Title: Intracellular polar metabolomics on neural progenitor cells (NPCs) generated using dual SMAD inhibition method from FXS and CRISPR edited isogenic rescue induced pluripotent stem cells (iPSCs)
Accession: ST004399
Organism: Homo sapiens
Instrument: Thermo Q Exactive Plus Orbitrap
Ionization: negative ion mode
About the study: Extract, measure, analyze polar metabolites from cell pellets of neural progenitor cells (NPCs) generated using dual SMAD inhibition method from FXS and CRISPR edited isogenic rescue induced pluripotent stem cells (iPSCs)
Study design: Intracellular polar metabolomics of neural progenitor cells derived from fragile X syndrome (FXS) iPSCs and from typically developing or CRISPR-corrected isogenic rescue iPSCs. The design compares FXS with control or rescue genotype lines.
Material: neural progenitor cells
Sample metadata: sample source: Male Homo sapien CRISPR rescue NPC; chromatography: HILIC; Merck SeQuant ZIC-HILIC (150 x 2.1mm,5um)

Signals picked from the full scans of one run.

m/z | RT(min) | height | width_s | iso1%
161.082 | 6.88 | 1.4e5 | 9 | -
176.046 | 6.88 | 1.2e5 | 7 | -
177.041 | 6.88 | 1.1e5 | 7 | -
203.057 | 6.88 | 1.1e5 | 9 | -
182.046 | 6.88 | 1.1e5 | 7 | -
218.104 | 6.88 | 1.1e5 | 6 | -
147.055 | 6.88 | 1.0e5 | 9 | -
213.078 | 6.88 | 9.8e4 | 9 | -
169.051 | 6.88 | 9.5e4 | 10 | -
190.062 | 6.88 | 8.9e4 | 6 | -
168.049 | 6.88 | 7.5e4 | 31 | -
366.053 | 6.88 | 7.3e4 | 29 | -
149.035 | 6.88 | 7.2e4 | 9 | -
239.068 | 6.88 | 7.1e4 | 6 | -
117.045 | 6.88 | 7.0e4 | 6 | -
170.081 | 6.88 | 6.7e4 | 6 | -
131.044 | 6.88 | 6.6e4 | 7 | -
197.082 | 6.88 | 6.1e4 | 6 | -
278.116 | 6.88 | 6.1e4 | 9 | -
156.943 | 6.90 | 4.4e5 | 73 | -
94.992 | 6.90 | 2.0e5 | 13 | -
165.018 | 6.90 | 1.7e5 | 63 | -
120.019 | 6.90 | 1.6e5 | 9 | -
135.066 | 6.90 | 1.4e5 | 9 | -
176.082 | 6.90 | 9.8e4 | 10 | -
172.969 | 6.90 | 8.7e4 | 52 | -
154.061 | 6.90 | 8.1e4 | 14 | -
149.054 | 6.90 | 7.7e4 | 7 | -
141.066 | 6.90 | 7.2e4 | 6 | -
156.954 | 6.90 | 6.4e4 | 14 | -
134.972 | 6.93 | 1.3e5 | 79 | -
312.899 | 6.93 | 1.2e5 | 67 | -
244.084 | 6.93 | 1.1e5 | 9 | -
94.950 | 6.93 | 7.1e4 | 19 | -
106.980 | 6.95 | 4.3e5 | 27 | -
311.902 | 6.95 | 1.9e5 | 65 | -
193.090 | 6.95 | 1.3e5 | 33 | -
121.028 | 6.97 | 2.0e5 | 165 | -
206.030 | 6.97 | 1.6e5 | 27 | -
100.984 | 6.97 | 1.2e5 | 90 | -
253.086 | 6.97 | 1.0e5 | 16 | -
235.953 | 6.97 | 6.5e4 | 10 | -
153.055 | 6.97 | 6.3e4 | 10 | -
155.946 | 7.00 | 5.8e5 | 77 | -
124.006 | 7.00 | 1.5e5 | 66 | -
137.986 | 7.00 | 1.1e5 | 30 | -
88.003 | 7.00 | 1.1e5 | 31 | -
174.961 | 7.02 | 2.4e5 | 75 | -
166.017 | 7.02 | 1.7e5 | 83 | -
134.017 | 7.02 | 7.4e4 | 7 | -
174.022 | 7.02 | 6.6e4 | 9 | -
175.953 | 7.02 | 6.4e4 | 7 | -
132.867 | 7.02 | 6.4e4 | 14 | -
233.030 | 7.02 | 6.2e4 | 14 | -
250.948 | 7.02 | 6.1e4 | 93 | -
94.991 | 7.04 | 2.0e5 | 10 | -
94.976 | 7.04 | 1.7e5 | 13 | -
74.992 | 7.04 | 1.0e5 | 27 | -
154.959 | 7.04 | 7.8e4 | 23 | -
152.034 | 7.04 | 6.5e4 | 21 | -
93.033 | 7.07 | 5.3e5 | 40 | -
71.012 | 7.07 | 4.7e5 | 34 | -
175.024 | 7.07 | 8.4e4 | 20 | -
348.087 | 7.07 | 7.7e4 | 11 | 12
139.003 | 7.07 | 6.7e4 | 7 | -
130.929 | 7.07 | 6.6e4 | 13 | -
96.044 | 7.07 | 6.4e4 | 9 | -
136.998 | 7.07 | 6.3e4 | 24 | -
99.019 | 7.09 | 3.4e5 | 11 | -
108.038 | 7.09 | 2.5e5 | 26 | -
135.066 | 7.09 | 2.1e5 | 23 | -
146.054 | 7.09 | 1.3e5 | 7 | -
132.019 | 7.09 | 1.3e5 | 11 | -
110.043 | 7.09 | 1.3e5 | 20 | -
157.086 | 7.09 | 8.2e4 | 57 | -
100.003 | 7.09 | 7.7e4 | 29 | -
195.050 | 7.09 | 7.6e4 | 19 | -
115.050 | 7.09 | 7.6e4 | 6 | -
155.045 | 7.09 | 7.2e4 | 7 | -
77.968 | 7.12 | 4.0e5 | 127 | -
94.003 | 7.12 | 1.9e5 | 10 | -
140.045 | 7.12 | 1.1e5 | 9 | -
156.951 | 7.12 | 8.3e4 | 65 | -
298.990 | 7.12 | 7.9e4 | 9 | -
162.041 | 7.12 | 7.8e4 | 24 | -
221.012 | 7.12 | 7.7e4 | 13 | -
112.022 | 7.12 | 7.4e4 | 14 | -
78.973 | 7.12 | 7.4e4 | 20 | -
121.003 | 7.12 | 7.3e4 | 6 | -
179.034 | 7.12 | 6.6e4 | 23 | -
71.012 | 7.14 | 5.0e5 | 19 | -
148.990 | 7.14 | 1.8e5 | 11 | -
141.066 | 7.14 | 6.6e4 | 10 | -
280.979 | 7.14 | 6.1e4 | 11 | -
90.970 | 7.16 | 3.1e5 | 86 | -
290.088 | 7.16 | 1.3e5 | 11 | -
367.105 | 7.16 | 8.0e4 | 10 | 16
136.014 | 7.16 | 7.2e4 | 10 | -
155.009 | 7.16 | 6.9e4 | 13 | -
323.079 | 7.16 | 6.6e4 | 9 | -
